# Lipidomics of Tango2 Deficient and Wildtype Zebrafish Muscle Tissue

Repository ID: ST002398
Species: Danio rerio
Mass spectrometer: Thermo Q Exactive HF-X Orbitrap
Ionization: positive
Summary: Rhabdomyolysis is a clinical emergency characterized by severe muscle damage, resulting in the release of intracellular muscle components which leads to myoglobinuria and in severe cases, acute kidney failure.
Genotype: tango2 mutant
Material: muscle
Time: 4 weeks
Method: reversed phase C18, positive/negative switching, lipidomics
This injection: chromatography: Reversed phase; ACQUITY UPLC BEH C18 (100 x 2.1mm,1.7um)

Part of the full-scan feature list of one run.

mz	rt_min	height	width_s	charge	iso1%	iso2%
384.773	1.09	1.1e6	8	-	-	-
485.359	1.11	8.4e6	7	1	28	-
499.375	1.11	1.5e6	17	-	-	-
302.197	1.14	5.2e6	7	-	-	-
585.376	1.14	2.8e6	10	-	-	-
652.414	1.14	1.2e6	4	-	-	-
470.385	1.16	5.5e6	7	1	29	-
477.231	1.16	4.5e6	7	-	-	-
577.281	1.16	4.1e6	5	-	-	-
551.269	1.16	3.6e6	5	-	-	-
305.157	1.16	3.3e6	7	-	-	-
489.231	1.16	3.1e6	7	-	-	-
261.131	1.16	3.1e6	5	-	-	-
533.258	1.16	3.1e6	7	-	-	-
591.300	1.16	3.0e6	5	-	-	-
419.189	1.16	2.8e6	8	-	-	-
204.123	1.16	2.7e6	17	-	-	-
493.226	1.16	2.6e6	5	-	-	-
547.274	1.16	2.6e6	5	-	-	-
431.189	1.16	2.4e6	5	-	-	-
535.273	1.16	2.4e6	7	-	-	-
487.216	1.16	1.9e6	5	-	-	-
589.285	1.16	1.8e6	4	-	-	-
556.298	1.16	1.8e6	10	-	-	-
515.247	1.16	1.7e6	11	-	-	-
381.315	1.16	1.5e6	8	-	-	-
614.339	1.16	1.5e6	7	-	-	-
602.339	1.16	1.5e6	10	-	-	-
236.078	1.16	1.4e6	5	-	-	-
531.278	1.16	1.4e6	5	-	-	-
658.364	1.16	1.1e6	10	-	-	-
567.241	1.18	5.9e6	7	1	24	35
509.200	1.18	5.1e6	5	-	-	-
579.242	1.18	4.0e6	10	-	-	-
403.194	1.18	3.7e6	8	-	-	-
521.200	1.18	3.3e6	8	-	-	-
365.158	1.18	3.3e6	7	-	-	-
321.131	1.18	2.7e6	11	-	-	-
415.194	1.18	2.5e6	10	-	-	-
453.210	1.18	2.5e6	11	-	-	-
517.263	1.18	2.5e6	11	-	-	-
459.220	1.18	2.4e6	14	-	-	-
497.237	1.18	2.4e6	7	-	-	-
471.221	1.18	2.4e6	10	-	-	-
523.215	1.18	2.3e6	10	-	-	-
581.258	1.18	2.3e6	7	-	-	-
357.151	1.18	2.2e6	5	-	-	-
473.237	1.18	2.2e6	17	-	-	-
345.152	1.18	2.1e6	8	-	-	-
697.305	1.18	2.1e6	10	-	-	-
461.236	1.18	2.1e6	22	-	-	-
475.216	1.18	2.0e6	5	-	-	-
208.155	1.18	2.0e6	5	-	-	-
413.178	1.18	1.9e6	15	-	-	-
529.263	1.18	1.8e6	8	-	-	-
755.346	1.18	1.8e6	10	-	-	-
575.305	1.18	1.7e6	7	-	-	-
544.297	1.18	1.6e6	15	-	-	-
573.289	1.18	1.6e6	11	-	-	-
401.178	1.18	1.5e6	17	-	-	-
629.317	1.18	1.5e6	7	-	-	-
445.205	1.18	1.5e6	5	-	-	-
371.168	1.18	1.5e6	4	-	-	-
457.205	1.18	1.5e6	10	-	-	-
441.209	1.18	1.4e6	21	-	-	-
353.158	1.18	1.2e6	7	-	-	-
427.194	1.18	1.2e6	11	-	-	-
295.116	1.18	1.1e6	7	-	-	-
670.365	1.18	1.1e6	7	-	-	-
297.131	1.18	1.1e6	5	-	-	-
426.234	1.18	1.0e6	7	-	-	-
435.163	1.20	9.4e6	11	1	16	-
373.126	1.20	7.3e6	10	-	-	-
491.190	1.20	6.6e6	12	1	27	-
505.205	1.20	6.6e6	12	1	25	-
429.153	1.20	5.7e6	11	-	-	-
447.163	1.20	5.7e6	10	-	-	-
561.231	1.20	5.6e6	14	1	27	-
563.248	1.20	5.2e6	14	1	30	-
623.267	1.20	4.6e6	11	-	-	-
503.190	1.20	4.6e6	14	-	-	-
565.226	1.20	4.1e6	8	-	-	-
593.254	1.20	3.8e6	8	-	-	-
371.147	1.20	3.7e6	12	-	-	-
355.116	1.20	3.5e6	12	-	-	-
375.142	1.20	3.5e6	11	-	-	-
461.180	1.20	3.5e6	11	-	-	-
445.184	1.20	3.5e6	14	-	-	-
625.283	1.20	3.4e6	5	-	-	-
449.179	1.20	3.4e6	10	-	-	-
485.180	1.20	3.4e6	12	-	-	-
517.207	1.20	3.3e6	14	-	-	-
559.216	1.20	3.2e6	12	-	-	-
299.089	1.20	3.2e6	11	-	-	-
409.184	1.20	3.1e6	8	-	-	-
385.127	1.20	3.1e6	11	-	-	-
681.309	1.20	3.0e6	10	-	-	-
459.164	1.20	2.9e6	12	-	-	-
679.294	1.20	2.9e6	10	-	-	-
507.221	1.20	2.9e6	14	-	-	-
577.226	1.20	2.8e6	12	-	-	-
635.267	1.20	2.6e6	11	-	-	-
489.176	1.20	2.6e6	12	-	-	-
415.138	1.20	2.6e6	11	-	-	-
445.148	1.20	2.5e6	8	-	-	-
621.252	1.20	2.5e6	11	-	-	-
403.138	1.20	2.3e6	8	-	-	-
591.242	1.20	2.3e6	11	-	-	-
471.164	1.20	2.3e6	14	-	-	-
491.315	1.20	2.3e6	11	-	-	-
341.157	1.20	2.2e6	11	-	-	-
573.232	1.20	2.2e6	12	-	-	-
501.175	1.20	2.2e6	8	-	-	-
389.121	1.20	2.2e6	10	-	-	-
533.202	1.20	2.1e6	10	-	-	-
735.320	1.20	2.1e6	10	-	-	-
371.111	1.20	2.0e6	10	-	-	-
277.105	1.20	2.0e6	7	-	-	-
325.105	1.20	2.0e6	10	-	-	-
535.217	1.20	2.0e6	5	-	-	-
313.105	1.20	1.9e6	14	-	-	-
633.253	1.20	1.8e6	10	-	-	-
615.242	1.20	1.8e6	10	-	-	-
341.100	1.20	1.7e6	12	-	-	-
693.309	1.20	1.7e6	12	-	-	-
753.331	1.20	1.7e6	10	-	-	-
647.268	1.20	1.7e6	12	-	-	-
519.185	1.20	1.7e6	12	-	-	-
477.175	1.20	1.7e6	12	-	-	-
311.089	1.20	1.7e6	10	-	-	-
677.279	1.20	1.6e6	11	-	-	-
397.184	1.20	1.6e6	12	-	-	-
369.189	1.20	1.6e6	22	-	-	-
609.228	1.20	1.6e6	8	-	-	-
367.116	1.20	1.5e6	7	-	-	-
399.200	1.20	1.4e6	19	-	-	-
383.169	1.20	1.4e6	10	-	-	-
355.173	1.20	1.4e6	8	-	-	-
311.147	1.20	1.4e6	11	-	-	-
377.158	1.20	1.3e6	10	-	-	-
709.303	1.20	1.3e6	8	-	-	-
329.100	1.20	1.3e6	5	-	-	-
527.191	1.20	1.3e6	10	-	-	-
255.121	1.20	1.1e6	10	-	-	-
582.313	1.20	1.1e6	14	-	-	-
357.131	1.23	9.5e6	14	-	-	-
477.211	1.23	9.4e6	12	1	24	-
549.232	1.23	8.4e6	14	1	27	-
545.237	1.23	8.3e6	12	1	28	-
487.195	1.23	7.5e6	14	1	24	-
489.211	1.23	7.3e6	14	-	-	-
471.200	1.23	7.2e6	12	1	26	-
413.158	1.23	6.7e6	12	1	19	-
417.153	1.23	6.5e6	14	-	-	-
607.273	1.23	6.3e6	14	1	36	-
415.173	1.23	6.2e6	14	-	-	-
589.263	1.23	6.1e6	12	-	-	-
551.247	1.23	5.5e6	12	-	-	-
473.179	1.23	5.3e6	14	-	-	-
605.257	1.23	4.8e6	14	1	26	-
543.222	1.23	4.7e6	12	1	31	-
547.253	1.23	4.6e6	14	-	-	-
443.169	1.23	4.5e6	12	-	-	-
397.163	1.23	4.5e6	14	-	-	-
433.184	1.23	4.5e6	14	-	-	-
399.142	1.23	4.5e6	14	-	-	-
416.228	1.23	4.4e6	12	-	-	-
547.216	1.23	4.3e6	14	1	24	-
501.211	1.23	4.3e6	15	-	-	-
647.304	1.23	4.2e6	12	1	30	-
587.247	1.23	4.0e6	14	1	26	-
469.184	1.23	4.0e6	12	-	-	-
387.142	1.23	3.9e6	12	-	-	-
427.173	1.23	3.7e6	12	-	-	-
287.089	1.23	3.7e6	12	-	-	-
601.263	1.23	3.7e6	12	1	35	-
343.116	1.23	3.7e6	12	-	-	-
529.206	1.23	3.5e6	14	-	-	-
603.278	1.23	3.4e6	14	-	-	-
661.284	1.23	3.4e6	11	-	-	-
455.169	1.23	3.3e6	12	-	-	-
359.147	1.23	3.3e6	12	-	-	-
619.273	1.23	3.3e6	14	-	-	-
603.242	1.23	3.2e6	14	-	-	-
369.132	1.23	3.2e6	11	-	-	-
483.201	1.23	3.1e6	12	-	-	-
329.157	1.23	3.0e6	14	-	-	-
411.142	1.23	2.9e6	11	-	-	-
499.196	1.23	2.8e6	14	-	-	-
617.258	1.23	2.8e6	12	-	-	-
575.247	1.23	2.8e6	11	-	-	-
439.174	1.23	2.7e6	12	-	-	-
559.253	1.23	2.6e6	12	-	-	-
677.314	1.23	2.6e6	10	-	-	-
557.237	1.23	2.6e6	12	-	-	-
491.226	1.23	2.6e6	12	-	-	-
665.315	1.23	2.5e6	12	-	-	-
721.340	1.23	2.5e6	12	-	-	-
585.231	1.23	2.4e6	10	-	-	-
519.222	1.23	2.4e6	12	-	-	-
271.094	1.23	2.4e6	12	-	-	-
675.299	1.23	2.3e6	11	-	-	-
621.288	1.23	2.3e6	12	-	-	-
515.192	1.23	2.3e6	14	-	-	-
441.152	1.23	2.3e6	14	-	-	-
719.325	1.23	2.2e6	12	-	-	-
429.189	1.23	2.2e6	12	-	-	-
643.273	1.23	2.1e6	12	-	-	-
882.570	1.23	2.1e6	11	-	-	-
565.263	1.23	2.0e6	11	-	-	-
471.307	1.23	2.0e6	12	-	-	-
545.201	1.23	2.0e6	14	-	-	-
395.147	1.23	1.9e6	14	-	-	-
599.247	1.23	1.9e6	11	-	-	-
541.206	1.23	1.9e6	12	-	-	-
511.196	1.23	1.8e6	12	-	-	-
609.288	1.23	1.8e6	10	-	-	-
649.284	1.23	1.8e6	10	-	-	-
717.310	1.23	1.7e6	11	-	-	-
455.226	1.23	1.7e6	11	-	-	-
387.200	1.23	1.7e6	5	-	-	-
397.126	1.23	1.6e6	12	-	-	-
283.094	1.23	1.6e6	10	-	-	-
482.261	1.23	1.6e6	15	-	-	-
470.260	1.23	1.6e6	17	-	-	-
466.265	1.23	1.6e6	14	-	-	-
209.117	1.23	1.6e6	14	-	-	-
408.223	1.23	1.5e6	15	-	-	-
779.382	1.23	1.5e6	11	-	-	-
733.341	1.23	1.5e6	12	-	-	-
723.357	1.23	1.5e6	12	-	-	-
633.287	1.23	1.5e6	12	-	-	-
435.199	1.23	1.5e6	10	-	-	-
508.277	1.23	1.4e6	15	-	-	-
467.169	1.23	1.4e6	7	-	-	-
526.287	1.23	1.4e6	16	-	-	-
705.309	1.23	1.4e6	11	-	-	-
464.250	1.23	1.4e6	15	-	-	-
687.299	1.23	1.4e6	8	-	-	-
205.122	1.23	1.4e6	14	-	-	-
584.329	1.23	1.3e6	14	-	-	-
540.303	1.23	1.3e6	15	-	-	-
528.302	1.23	1.2e6	8	-	-	-
538.287	1.23	1.2e6	8	-	-	-
557.296	1.23	1.1e6	7	-	-	-
568.334	1.23	9.7e5	7	-	-	-
457.184	1.25	7.1e6	14	1	23	-
531.221	1.25	6.9e6	14	1	30	-
529.243	1.25	5.1e6	14	1	27	-
591.278	1.25	4.8e6	14	-	-	-
473.215	1.25	4.7e6	14	-	-	-
663.299	1.25	4.5e6	12	1	31	-
513.211	1.25	4.3e6	12	1	28	-
535.253	1.25	3.7e6	12	-	-	-
699.406	1.25	3.7e6	11	1	44	-
341.136	1.25	3.6e6	12	-	-	-
645.288	1.25	3.2e6	14	-	-	-
575.284	1.25	2.9e6	12	-	-	-
339.121	1.25	2.8e6	12	-	-	-
327.121	1.25	2.7e6	12	-	-	-
737.336	1.25	2.6e6	11	-	-	-
511.232	1.25	2.5e6	12	-	-	-
497.216	1.25	2.4e6	12	-	-	-
525.212	1.25	2.3e6	11	-	-	-
659.304	1.25	2.2e6	11	-	-	-
385.184	1.25	2.2e6	18	-	-	-
701.315	1.25	2.1e6	11	-	-	-
353.136	1.25	2.1e6	11	-	-	-
605.294	1.25	2.1e6	8	-	-	-
649.319	1.25	2.0e6	11	-	-	-
661.319	1.25	2.0e6	12	-	-	-
703.330	1.25	2.0e6	12	-	-	-
631.273	1.25	2.0e6	12	-	-	-
218.877	1.25	1.9e6	19	-	-	-
411.179	1.25	1.9e6	12	-	-	-
615.279	1.25	1.8e6	11	-	-	-
381.132	1.25	1.8e6	12	-	-	-
467.206	1.25	1.7e6	12	-	-	-
569.274	1.25	1.7e6	11	-	-	-
313.163	1.25	1.7e6	11	-	-	-
311.126	1.25	1.6e6	8	-	-	-
739.351	1.25	1.6e6	8	-	-	-
553.242	1.25	1.5e6	28	-	-	-
777.367	1.25	1.5e6	11	-	-	-
673.283	1.25	1.5e6	8	-	-	-
501.268	1.25	1.5e6	21	-	-	-
793.360	1.25	1.5e6	11	-	-	-
499.252	1.25	1.4e6	24	-	-	-
555.221	1.25	1.4e6	12	-	-	-
689.314	1.25	1.4e6	11	-	-	-
775.351	1.25	1.4e6	12	-	-	-
381.189	1.25	1.4e6	12	-	-	-
325.163	1.25	1.3e6	14	-	-	-
457.242	1.25	1.3e6	18	-	-	-
392.228	1.25	1.3e6	15	-	-	-
334.186	1.25	1.2e6	12	-	-	-
267.159	1.25	1.2e6	11	-	-	-
355.152	1.25	1.2e6	11	-	-	-
613.264	1.25	1.2e6	11	-	-	-
450.270	1.25	1.1e6	12	-	-	-
425.215	1.25	1.0e6	12	-	-	-
701.350	1.25	1.0e6	14	-	-	-
515.227	1.27	7.1e6	14	1	26	-
226.180	1.27	5.7e6	11	-	-	-
527.227	1.27	5.4e6	14	1	30	-
499.231	1.27	3.8e6	12	1	32	-
455.205	1.27	3.6e6	14	-	-	-
346.253	1.27	3.2e6	10	-	-	-
399.178	1.27	2.8e6	12	-	-	-
631.308	1.27	2.5e6	12	-	-	-
417.189	1.27	2.5e6	12	-	-	-
585.268	1.27	2.5e6	12	-	-	-
629.293	1.27	2.4e6	12	-	-	-
587.285	1.27	2.3e6	12	-	-	-
705.345	1.27	2.2e6	12	-	-	-
425.193	1.27	2.1e6	15	-	-	-
381.168	1.27	2.0e6	11	-	-	-
483.237	1.27	1.9e6	11	-	-	-
613.299	1.27	1.8e6	11	-	-	-
443.225	1.27	1.8e6	24	-	-	-
266.173	1.27	1.7e6	8	-	-	-
615.315	1.27	1.7e6	10	-	-	-
367.152	1.27	1.6e6	14	-	-	-
367.174	1.27	1.5e6	24	-	-	-
469.221	1.27	1.5e6	11	-	-	-
761.372	1.27	1.4e6	7	-	-	-
423.178	1.27	1.4e6	11	-	-	-
244.191	1.27	1.3e6	11	-	-	-
583.253	1.27	1.2e6	10	-	-	-
436.255	1.27	1.2e6	14	-	-	-
759.357	1.27	1.2e6	8	-	-	-
487.232	1.27	1.0e6	14	-	-	-
517.242	1.30	6.9e6	14	1	23	-
385.163	1.30	6.5e6	15	-	-	-
573.268	1.30	5.1e6	12	1	25	-
369.087	1.30	4.8e6	13	-	-	-
441.189	1.30	4.6e6	15	1	22	-
443.205	1.30	4.5e6	12	-	-	-
329.136	1.30	4.1e6	12	-	-	-
430.244	1.30	4.0e6	10	-	-	-
461.215	1.30	3.6e6	12	-	-	-
571.252	1.30	3.4e6	12	-	-	-
485.216	1.30	3.1e6	14	-	-	-
557.274	1.30	2.7e6	14	-	-	-
453.189	1.30	2.6e6	14	-	-	-
555.258	1.30	2.5e6	13	-	-	-
439.210	1.30	2.0e6	13	-	-	-
475.232	1.30	1.9e6	11	-	-	-
541.243	1.30	1.9e6	11	-	-	-
687.335	1.30	1.8e6	11	-	-	-
497.253	1.30	1.8e6	13	-	-	-
519.259	1.30	1.7e6	11	-	-	-
481.222	1.30	1.5e6	13	-	-	-
409.199	1.30	1.5e6	10	-	-	-
343.152	1.30	1.4e6	10	-	-	-
671.340	1.30	1.3e6	8	-	-	-
510.292	1.30	1.3e6	19	-	-	-
325.141	1.30	1.3e6	8	-	-	-
525.248	1.30	1.3e6	8	-	-	-
418.156	1.30	1.3e6	12	-	-	-
600.323	1.30	1.2e6	12	-	-	-
423.215	1.30	1.2e6	11	-	-	-
494.297	1.30	9.7e5	10	-	-	-
589.299	1.30	9.3e5	7	-	-	-
378.213	1.30	8.8e5	11	-	-	-
531.259	1.32	3.1e6	21	-	-	-
713.422	1.34	5.3e6	11	1	50	-
457.220	1.34	2.1e6	11	-	-	-
427.209	1.34	1.6e6	10	-	-	-
445.220	1.34	1.4e6	11	-	-	-
597.305	1.34	1.1e6	8	-	-	-
553.280	1.34	1.0e6	8	-	-	-
481.257	1.34	8.7e5	11	-	-	-
441.131	1.37	7.7e6	11	1	25	-
513.248	1.37	3.0e6	25	1	33	-
414.216	1.37	2.7e6	7	-	-	-
501.247	1.37	2.7e6	13	-	-	-
438.322	1.37	1.6e6	11	-	-	-
996.603	1.37	1.6e6	10	-	-	-
502.247	1.37	1.5e6	8	-	-	-
383.182	1.37	1.3e6	11	-	-	-
543.294	1.37	1.1e6	14	-	-	-
370.091	1.37	1.1e6	10	-	-	-
441.226	1.37	1.0e6	10	-	-	-
251.164	1.37	7.2e5	16	-	-	-
283.118	1.39	3.5e6	15	-	-	-
265.107	1.39	1.3e6	13	-	-	-
469.257	1.39	9.6e5	10	-	-	-
640.393	1.41	6.1e5	13	-	-	-
267.123	1.44	6.4e6	13	1	16	-
369.169	1.44	2.9e6	18	1	30	-
281.102	1.44	1.9e6	11	-	-	-
519.319	1.44	1.8e6	10	-	-	-
228.196	1.44	1.8e6	16	-	-	-
249.112	1.44	1.0e6	17	-	-	-
398.241	1.44	1.0e6	10	-	-	-
265.180	1.44	9.3e5	11	-	-	-
293.211	1.44	7.9e5	17	-	-	-
439.231	1.44	7.1e5	11	-	-	-
407.242	1.44	6.9e5	12	-	-	-
